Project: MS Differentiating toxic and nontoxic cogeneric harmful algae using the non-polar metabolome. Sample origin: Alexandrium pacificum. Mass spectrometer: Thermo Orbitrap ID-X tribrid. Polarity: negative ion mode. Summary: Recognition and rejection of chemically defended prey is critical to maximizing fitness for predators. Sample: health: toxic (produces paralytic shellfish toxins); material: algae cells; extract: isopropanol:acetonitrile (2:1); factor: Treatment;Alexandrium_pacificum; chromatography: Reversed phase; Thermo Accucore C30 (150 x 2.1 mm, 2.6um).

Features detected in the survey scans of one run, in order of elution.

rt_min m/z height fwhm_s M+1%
6.80 1309.863 3.1e5 3 78
6.80 1033.724 2.2e5 4 76
6.80 1001.710 2.1e5 6 59
6.80 1055.697 1.3e5 4 78
6.81 944.741 1.1e5 3 62
6.82 1193.750 4.5e5 4 84
6.82 955.740 2.8e5 4 63
6.82 855.709 1.9e5 3 -
6.82 856.712 1.8e5 3 -
6.82 1133.752 1.6e5 3 83
6.82 509.495 1.5e5 17 -
6.83 827.678 6.3e5 8 60
6.83 158.975 2.4e5 7 -
6.83 701.549 2.3e5 3 38
6.83 738.626 1.6e5 3 34
6.83 921.704 1.6e5 4 48
6.83 641.536 1.5e5 2 -
6.83 495.479 1.4e5 13 38
6.83 1292.067 1.4e5 2 -
6.83 1158.756 1.3e5 3 -
6.83 643.532 1.3e5 4 -
6.84 977.710 4.6e5 6 65
6.84 1005.756 4.2e5 3 85
6.84 717.713 3.6e5 3 52
6.84 231.932 2.6e5 10 -
6.84 1266.067 2.0e5 2 53
6.84 957.683 1.9e5 6 69
6.84 1093.719 1.5e5 3 62
6.84 1056.773 1.2e5 3 -
6.84 845.797 1.2e5 4 -
6.84 439.416 1.1e5 6 -
6.84 711.559 1.1e5 3 -
6.85 1051.746 6.9e5 3 70
6.85 1028.729 6.0e5 7 -
6.85 293.176 5.1e5 27 20
6.85 1045.532 5.0e5 3 70
6.85 747.724 1.9e5 11 -
6.86 607.578 3.0e5 4 42
6.86 1107.758 2.1e5 3 -
6.86 1196.842 1.6e5 4 71
